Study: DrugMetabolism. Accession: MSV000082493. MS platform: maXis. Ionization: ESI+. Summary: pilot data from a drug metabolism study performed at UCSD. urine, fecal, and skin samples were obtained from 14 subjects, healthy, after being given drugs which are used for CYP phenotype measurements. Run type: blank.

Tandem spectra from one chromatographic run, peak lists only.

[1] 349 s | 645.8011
643.585 100
117.086 45
391.307 40
171.012 22
153.000 19
175.137 18
233.173 17
115.073 16
137.102 15
121.012 14
99.076 14
108.081 14
373.298 12
101.093 11
392.314 11
204.152 10
643.494 10
122.012 8
367.275 8
118.091 7
375.288 7
627.991 7

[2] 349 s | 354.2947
331.304 100
313.294 39
332.305 26
147.083 8
95.015 7
349.312 6
79.016 5
131.086 5
296.287 5
350.320 5
117.068 4
200.078 4
321.112 4
295.287 3
167.100 3
251.276 3
195.209 3
314.286 3
77.002 3
101.037 3
132.090 2
223.175 2

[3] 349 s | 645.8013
643.589 100
391.311 32
233.175 28
108.083 20
175.130 20
99.074 19
171.013 17
133.083 16
117.087 15
153.002 13
400.176 11
261.138 10
138.009 9
175.153 9
231.158 9
264.271 9
291.229 9
137.103 9
204.154 9
224.169 8
149.132 8
166.130 8

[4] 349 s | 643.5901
643.584 100
391.306 39
117.086 38
108.084 34
137.105 21
392.309 16
137.006 15
115.072 15
175.132 14
641.496 14
87.038 14
233.175 13
349.263 12
425.307 12
166.123 12
640.441 10
121.013 10
475.196 10
116.071 9
176.139 9
157.121 8
641.332 7

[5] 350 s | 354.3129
331.302 100
313.291 28
332.309 25
349.314 17
77.001 15
314.293 14
131.085 6
333.306 6
145.104 5
95.013 5
296.291 5
113.075 4
75.019 4
117.072 4
159.114 4
95.082 4
165.086 4
350.321 3
348.696 3
87.025 3
189.129 3
338.355 3

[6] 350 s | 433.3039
433.301 100
281.103 17
267.090 16
213.007 15
197.007 11
229.001 9
194.994 9
198.990 8
282.103 7
230.000 6
283.084 5
210.988 5
301.094 4
352.191 4
269.087 4
179.004 3
351.180 3
215.989 3
214.983 3
263.094 3
299.116 3
199.984 3

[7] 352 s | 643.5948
643.589 100
175.134 75
117.089 51
391.306 39
233.176 19
641.472 19
115.068 18
392.311 15
157.128 12
283.272 12
121.010 11
153.001 11
166.130 11
171.014 10
195.039 9
282.951 9
87.040 8
217.091 8
375.304 8
176.142 8
233.136 8
373.305 8

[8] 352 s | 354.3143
331.303 100
313.291 47
131.084 31
332.306 31
77.000 16
314.297 12
135.083 11
101.035 10
147.084 10
99.058 10
333.309 10
113.076 9
295.278 8
132.087 8
145.104 8
315.299 8
103.055 7
93.030 7
187.156 6
349.305 6
149.095 6
285.267 6

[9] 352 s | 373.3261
373.326 100
331.299 20
355.071 12
356.067 10
357.066 9
149.052 7
332.309 7
239.109 6
179.111 6
165.091 6
131.084 5
177.089 5
113.018 4
229.196 4
115.070 4
356.308 4
282.044 4
371.273 4
330.316 3

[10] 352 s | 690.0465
524.915 100
524.409 88
525.909 47
525.414 40
523.911 36
331.301 35
523.409 29
267.001 18
332.307 17
526.406 17
377.273 17
368.775 16
526.912 14
545.942 14
674.072 12
527.412 11
369.764 11
522.915 11
369.275 10
189.926 10
370.270 9
687.433 9

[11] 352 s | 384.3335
384.329 100
338.342 10
321.317 6
382.333 5
107.077 4
179.103 4
197.076 4
304.303 4
176.985 3
339.331 3
373.303 3
183.064 3
275.131 3
313.240 3
217.038 3
365.058 3
190.026 3
239.089 3
322.943 3
340.094 3
297.046 2
377.226 2

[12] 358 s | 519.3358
347.178 100
459.304 94
403.241 91
291.115 38
460.307 30
235.051 21
348.180 21
481.288 20
404.246 18
461.303 11
292.111 5
482.296 5
404.081 5
517.457 4
517.363 4
485.449 3
237.110 3
348.221 3
350.798 3
410.224 3
456.048 3
199.091 3

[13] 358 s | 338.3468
321.325 100
296.289 96
97.097 69
111.113 69
303.301 69
135.109 67
221.231 65
99.113 59
205.991 59
253.062 57
271.116 57
333.255 54
114.083 52
254.256 52
272.112 52
279.272 50
314.239 50
136.119 48
153.095 48
167.136 46
336.323 46
197.192 44

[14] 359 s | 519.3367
347.179 100
459.303 90
403.239 67
460.304 28
404.247 21
348.182 20
481.286 16
235.053 14
292.121 8
291.113 8
349.182 7
405.257 6
403.281 4
475.400 3
460.420 3
372.958 3
237.062 3
309.008 3
461.308 3
114.069 2
251.089 2
478.665 2

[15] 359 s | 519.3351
403.241 100
459.307 95
347.180 49
348.181 44
460.310 36
235.051 24
291.113 21
404.248 13
481.292 13
459.252 11
461.325 9
347.141 9
475.401 7
95.012 7
462.046 6
481.253 6
405.248 6
222.011 6
511.959 6
292.115 5
233.154 5
460.242 5

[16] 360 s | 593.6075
593.600 100
310.309 98
327.337 50
311.311 34
309.333 28
434.296 17
327.287 12
433.306 12
223.070 9
236.136 8
346.166 8
446.343 8
337.097 7
282.266 7
512.211 7
400.744 6
427.741 6
433.963 6
485.738 6
575.613 6
251.128 5
373.180 5

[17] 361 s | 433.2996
433.299 100
229.001 12
281.105 11
213.005 10
197.008 8
179.000 7
180.980 6
267.088 6
247.012 6
231.001 4
211.990 4
198.017 4
194.994 3
353.180 3
283.134 3
214.980 3
297.100 3
215.004 3
283.080 3
210.998 3
283.100 3
351.184 3

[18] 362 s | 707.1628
707.170 100
373.102 15
301.059 12
371.101 12
372.111 12
358.071 11
431.089 11
355.069 9
445.115 7
356.074 7
224.065 6
297.086 6
360.021 6
359.024 6
448.131 6
337.103 5
429.085 5
430.093 5
167.054 5
454.142 5
267.003 5
678.990 4

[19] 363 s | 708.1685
708.170 100
373.104 6
223.064 5
372.106 5
374.104 5
301.059 4
447.108 3
431.088 3
355.069 3
225.061 3
359.066 3
375.103 3
371.094 2
358.067 2
448.118 2
373.069 2
356.070 2
357.068 2
298.084 2
224.057 2
281.049 2
300.058 2

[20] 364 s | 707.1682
707.168 100
373.100 11
299.066 7
355.070 6
371.102 6
357.070 6
372.104 5
356.070 5
223.061 5
358.070 5
431.086 5
447.113 4
225.043 4
286.012 3
225.059 3
374.097 3
432.090 3
300.061 3
224.061 2
301.057 2
360.031 2
446.123 2

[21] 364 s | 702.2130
371.101 100
355.070 76
445.122 51
223.062 45
429.089 36
356.071 32
372.102 30
359.029 29
297.082 29
299.064 26
446.125 23
285.008 22
430.092 18
357.068 17
225.042 16
431.087 13
447.118 11
373.093 11
281.049 10
298.087 8
360.031 8
224.066 8

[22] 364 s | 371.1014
285.010 100
355.071 70
260.028 39
299.062 34
286.017 22
225.043 21
91.056 18
149.053 18
357.067 17
358.059 13
281.048 13
167.055 12
303.025 12
259.985 12
261.023 12
356.071 11
265.020 11
146.959 10
268.002 10
223.055 10
297.031 10
349.009 9

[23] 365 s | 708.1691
708.169 100
373.101 8
374.104 8
355.068 8
357.071 8
447.118 6
223.067 6
432.093 5
371.098 5
372.107 4
224.062 4
358.075 4
225.055 4
356.067 4
448.123 4
375.091 3
299.084 3
363.022 3
298.075 3
283.045 2
300.080 2
301.054 2

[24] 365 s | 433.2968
433.299 100
213.006 13
229.002 12
267.091 9
281.102 8
194.995 8
351.181 7
247.007 4
317.095 4
210.992 4
196.986 4
198.996 4
180.981 3
178.996 3
263.098 3
214.983 3
231.011 3
283.106 3
212.972 3
248.993 2
291.191 2
198.013 2

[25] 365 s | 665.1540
429.090 100
359.032 52
355.071 44
117.088 26
551.330 25
430.085 18
225.042 18
195.150 17
360.029 15
233.174 14
175.131 14
239.090 11
299.060 11
361.019 10
356.062 9
373.081 9
176.139 8
431.089 8
489.066 8
541.392 7
311.292 7
285.010 7

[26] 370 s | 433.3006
433.298 100
179.000 15
194.993 14
213.005 8
210.991 7
229.000 7
197.009 6
267.086 5
198.988 4
281.108 4
283.091 4
297.096 4
195.997 3
214.988 3
196.978 3
197.057 3
199.991 3
229.994 3
180.998 3
352.182 3
180.976 2
317.088 2

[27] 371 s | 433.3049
433.299 100
281.101 15
197.010 15
213.006 11
194.996 9
210.994 8
267.088 7
178.998 7
283.095 6
198.990 6
229.000 5
199.993 5
198.010 4
214.987 4
180.981 4
351.185 3
350.207 3
196.959 3
235.106 2
265.084 2
165.009 2
164.981 2

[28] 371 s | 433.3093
213.006 100
197.009 64
267.089 53
283.082 46
214.985 43
178.998 40
229.000 39
282.106 34
196.973 34
210.986 25
180.978 24
194.992 24
281.099 24
230.006 23
198.989 19
164.985 18
247.016 16
297.097 16
199.025 14
217.005 14
277.901 14
349.196 13

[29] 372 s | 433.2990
433.299 100
197.011 10
178.999 10
229.001 9
213.006 9
194.995 9
210.988 8
281.104 7
180.978 6
267.089 6
282.105 5
230.003 4
232.996 4
283.081 4
351.190 4
297.104 4
214.985 3
198.010 3
284.094 3
180.001 3
182.990 2
196.000 2

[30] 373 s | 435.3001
433.300 100
228.999 21
197.010 19
267.088 18
435.301 18
281.102 17
198.991 16
213.003 14
179.000 14
247.009 13
214.985 13
194.995 12
268.087 11
210.993 10
180.980 9
182.992 8
249.083 7
297.104 7
285.081 7
196.975 6
351.185 6
298.105 5

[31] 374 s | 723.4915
663.453 100
607.401 34
664.457 27
495.268 24
551.326 19
439.205 15
608.398 14
496.273 12
665.459 12
685.430 10
175.130 10
117.086 9
686.440 9
233.178 7
440.195 7
383.138 7
661.434 5
289.147 5
327.092 5
552.331 5
491.326 5
369.399 5

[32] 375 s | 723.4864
663.453 100
664.460 40
607.397 37
608.394 24
551.327 22
685.443 15
495.269 14
665.464 13
439.200 7
496.269 6
686.437 5
553.326 4
175.134 4
609.400 4
216.191 3
251.047 3
267.170 3
108.082 3
515.354 3
493.941 3
552.313 3
166.127 3

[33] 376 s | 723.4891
663.454 100
551.328 48
664.458 42
607.392 41
608.396 26
495.266 20
552.330 16
439.199 12
685.447 12
686.438 8
383.143 8
665.466 7
496.270 4
609.400 4
553.337 4
666.464 3
327.070 3
665.428 3
440.208 3
551.283 3
663.537 2
720.649 2

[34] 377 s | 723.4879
663.454 100
607.391 49
664.458 37
551.329 31
495.267 24
608.393 20
665.457 16
685.432 14
552.333 13
496.271 8
439.202 8
383.142 7
609.400 6
686.436 5
440.204 5
553.338 3
327.081 3
497.271 2

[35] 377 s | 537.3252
365.166 100
489.807 73
282.276 59
477.296 52
299.306 49
421.236 40
281.300 32
253.040 29
309.102 28
366.170 22
381.805 20
426.802 19
478.302 18
336.802 18
109.096 17
383.173 14
537.332 14
283.276 13
475.299 12
479.300 12
200.860 11
534.461 11

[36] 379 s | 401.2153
352.680 100
378.003 28
368.009 26
353.179 26
379.005 21
353.681 19
389.707 17
354.173 13
390.194 12
213.094 12
369.002 11
399.302 10
119.958 10
151.980 9
254.927 9
356.827 9
179.066 8
349.234 8
161.966 8
387.012 8
179.975 8
399.363 8

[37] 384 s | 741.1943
299.062 100
503.110 53
429.089 49
504.111 42
359.026 39
300.062 36
239.094 34
415.037 33
355.069 31
301.062 25
505.103 25
430.086 23
281.054 21
225.042 20
149.045 16
360.028 16
431.089 14
341.018 14
167.053 10
221.085 9
344.969 9
361.027 7

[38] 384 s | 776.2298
371.100 100
355.070 66
445.118 43
372.103 39
429.087 25
357.073 25
299.063 24
356.069 21
297.084 21
373.090 18
285.008 17
281.051 15
431.084 14
430.096 14
298.084 13
224.064 13
446.116 12
359.026 12
551.333 11
447.116 10
341.015 10
301.060 10

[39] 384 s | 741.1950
299.061 100
503.108 62
429.090 35
359.029 31
504.109 26
239.094 25
300.063 25
355.070 24
415.037 20
430.090 17
301.059 15
505.107 15
281.050 14
167.054 13
431.084 10
416.038 10
225.041 10
149.042 10
360.030 10
240.095 8
356.069 8
417.036 8

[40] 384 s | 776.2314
371.101 100
355.070 89
299.061 52
372.103 42
429.088 41
445.121 37
223.063 31
359.030 30
446.118 30
356.072 29
297.082 23
285.008 21
357.069 18
373.098 18
503.107 17
300.062 14
281.053 13
430.087 12
504.111 11
447.122 10
225.047 10
341.019 9

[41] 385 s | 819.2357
371.101 100
355.071 87
299.062 70
429.088 62
445.120 49
503.105 46
223.064 41
359.030 40
372.103 38
356.071 32
430.089 30
504.111 25
446.122 21
297.083 17
431.086 17
415.044 17
285.010 16
300.066 16
357.069 16
373.098 16
301.057 15
505.106 15

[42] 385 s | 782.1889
782.191 100
357.066 33
373.100 30
299.060 28
371.102 24
372.102 21
355.075 21
356.072 17
358.069 14
300.066 13
447.123 12
223.064 12
445.120 12
448.116 11
361.026 11
301.063 10
224.067 10
225.040 10
431.083 9
375.096 9
374.102 7
360.027 7

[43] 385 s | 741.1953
299.062 100
503.108 61
429.088 46
355.070 31
504.108 31
359.030 30
300.063 29
239.094 28
415.035 21
505.105 19
281.052 16
430.091 15
167.053 14
301.059 12
225.042 11
431.085 11
356.070 10
149.042 10
360.029 9
416.035 8
361.027 7
240.098 7

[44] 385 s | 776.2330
371.100 100
355.070 95
299.061 44
372.103 39
445.121 37
223.063 34
356.073 32
359.028 31
429.087 30
357.071 23
297.081 22
373.100 19
430.090 18
446.121 18
285.009 17
503.113 16
447.118 15
300.064 12
776.229 11
224.065 9
360.028 9
225.043 9

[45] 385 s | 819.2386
371.101 100
355.070 68
299.063 47
445.120 41
429.089 41
503.110 35
372.103 33
356.069 29
223.063 29
359.026 19
373.097 17
446.121 17
415.038 15
297.082 15
504.110 15
285.011 14
430.086 13
239.093 13
357.064 12
281.051 12
300.063 12
505.105 10

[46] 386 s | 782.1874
782.188 100
371.101 43
355.072 26
373.096 24
372.103 22
447.117 21
356.071 20
445.123 18
223.063 15
431.088 13
357.067 13
299.066 11
300.064 10
430.092 10
224.064 9
301.063 9
285.009 8
374.099 8
432.085 8
361.028 8
449.123 8
358.072 7

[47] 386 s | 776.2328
371.101 100
355.070 70
372.102 35
445.120 31
429.090 28
299.063 27
223.062 23
359.030 23
446.120 21
356.074 19
503.110 19
430.090 16
373.097 16
357.068 15
297.082 14
447.117 14
285.010 12
225.044 9
300.064 8
431.081 8
360.031 7
776.232 7

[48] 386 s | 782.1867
782.186 100
373.101 24
356.071 18
355.070 18
357.070 17
372.103 16
431.086 15
371.099 14
374.103 14
299.072 13
447.121 11
301.064 8
285.008 8
446.121 7
359.032 7
225.059 7
224.059 7
449.116 7
358.070 7
375.103 6
505.101 6
360.033 6

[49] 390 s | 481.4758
481.479 100
282.285 43
226.216 24
299.303 19
281.295 18
243.251 16
283.279 14
225.227 12
309.168 9
191.071 9
320.101 8
407.793 8
299.335 7
327.362 7
200.189 7
197.205 6
377.845 6
180.006 6
268.033 6
263.267 5
251.129 5
309.331 5

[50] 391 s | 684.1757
175.129 100
117.089 70
108.084 55
99.078 53
159.136 37
331.212 30
101.092 26
176.131 26
410.312 26
680.970 26
232.120 24
337.103 24
157.118 21
166.125 21
118.088 20
612.907 20
664.456 20
81.067 19
123.087 18
640.160 18
137.095 17
233.172 17

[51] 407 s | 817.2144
355.069 100
299.063 50
356.067 33
239.095 29
300.061 16
357.068 16
359.034 12
240.093 12
429.083 11
415.037 11
282.049 10
400.988 9
223.073 8
358.070 8
430.092 8
503.111 8
416.025 7
417.042 7
222.087 7
225.053 7
360.029 7
578.128 7

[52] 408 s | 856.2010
373.099 100
856.211 99
371.103 92
355.069 74
372.103 71
357.074 62
447.116 59
299.064 52
223.065 47
374.103 44
356.073 42
445.120 42
446.126 41
359.032 38
431.091 36
298.078 35
300.066 31
285.012 25
301.056 24
448.123 23
225.048 22
854.247 20

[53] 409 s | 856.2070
856.203 100
371.101 73
357.068 69
373.097 67
356.070 58
372.102 51
355.070 51
447.115 40
374.097 39
361.027 29
360.027 28
223.064 27
359.025 24
358.069 24
448.112 22
446.126 20
224.064 20
297.083 20
429.090 20
431.095 18
430.086 18
300.065 17

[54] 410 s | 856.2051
856.205 100
357.070 69
447.120 64
373.101 59
355.070 56
371.102 46
356.071 44
359.027 39
372.102 38
358.064 36
299.061 35
430.091 34
223.061 32
431.087 30
301.062 23
361.026 23
225.040 22
448.117 20
445.117 20
446.121 20
374.098 19
285.016 18

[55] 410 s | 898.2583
355.071 100
356.070 55
357.069 51
371.103 50
373.100 47
372.100 39
299.063 32
447.119 28
445.121 26
431.086 25
446.121 25
359.027 25
223.063 23
429.087 23
430.089 19
300.064 19
297.081 19
239.094 19
360.029 18
361.027 17
358.070 16
301.060 14

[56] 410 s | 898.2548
355.070 100
356.070 69
357.069 68
371.102 62
373.099 45
372.098 43
446.121 37
445.122 35
429.089 34
430.092 30
299.062 30
285.010 28
447.114 26
359.027 26
223.064 23
239.092 21
360.031 20
300.060 18
358.065 18
431.086 15
504.106 15
505.103 14

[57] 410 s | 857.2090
855.206 100
857.203 58
372.105 33
373.099 30
371.102 22
357.066 18
356.070 18
358.073 16
374.105 16
301.063 15
375.100 15
299.064 11
355.069 11
448.120 10
359.071 9
360.027 8
446.118 8
521.152 8
431.083 7
447.110 7
233.177 7
449.111 6

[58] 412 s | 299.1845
299.180 100
236.099 15
283.183 11
179.166 10
243.074 9
133.098 8
284.183 8
151.104 7
257.122 7
262.883 7
281.255 7
279.271 6
160.006 6
179.107 6
198.970 5

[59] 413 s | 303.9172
280.901 100
298.912 55
234.893 49
262.890 35
209.883 34
270.915 33
279.902 23
236.905 22
253.904 21
252.910 21
268.903 20
250.895 20
141.083 19
237.894 19
197.954 18
267.166 18
238.901 16
281.901 16
163.073 15
193.881 15
261.876 15
97.059 15

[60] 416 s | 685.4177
625.386 100
513.254 64
626.384 50
569.313 41
570.329 27
175.130 24
117.086 21
514.250 20
108.082 20
627.383 14
291.221 12
625.467 10
137.102 10
425.316 9
166.127 8
647.374 8
626.265 8
624.290 7
571.320 7
401.133 7
457.193 7
682.588 7

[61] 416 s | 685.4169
625.381 100
513.259 44
626.387 43
569.318 41
514.265 14
570.320 13
457.191 12
233.179 9
108.080 9
117.085 9
175.131 9
401.130 8
627.384 8
647.362 6
515.268 6
458.200 4
87.039 4
402.132 4
569.395 4
137.102 3
365.138 3
157.122 3

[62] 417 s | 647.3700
647.363 100
337.105 57
223.118 10
253.155 10
580.025 9
621.057 9
199.104 8
287.129 8
521.725 8
607.004 8
620.326 8
381.081 7
485.779 7
644.008 7
174.150 7
183.092 7
319.192 7
338.103 7
402.130 6
629.449 6
167.078 6
175.134 6

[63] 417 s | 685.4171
625.383 100
626.385 34
569.317 30
513.261 28
627.388 15
570.326 12
514.261 11
457.190 10
137.104 9
108.084 7
571.323 6
101.093 5
233.170 5
345.060 5
647.355 5
117.087 5
401.134 4
628.387 3
404.915 3
515.258 3
233.198 2
667.729 2
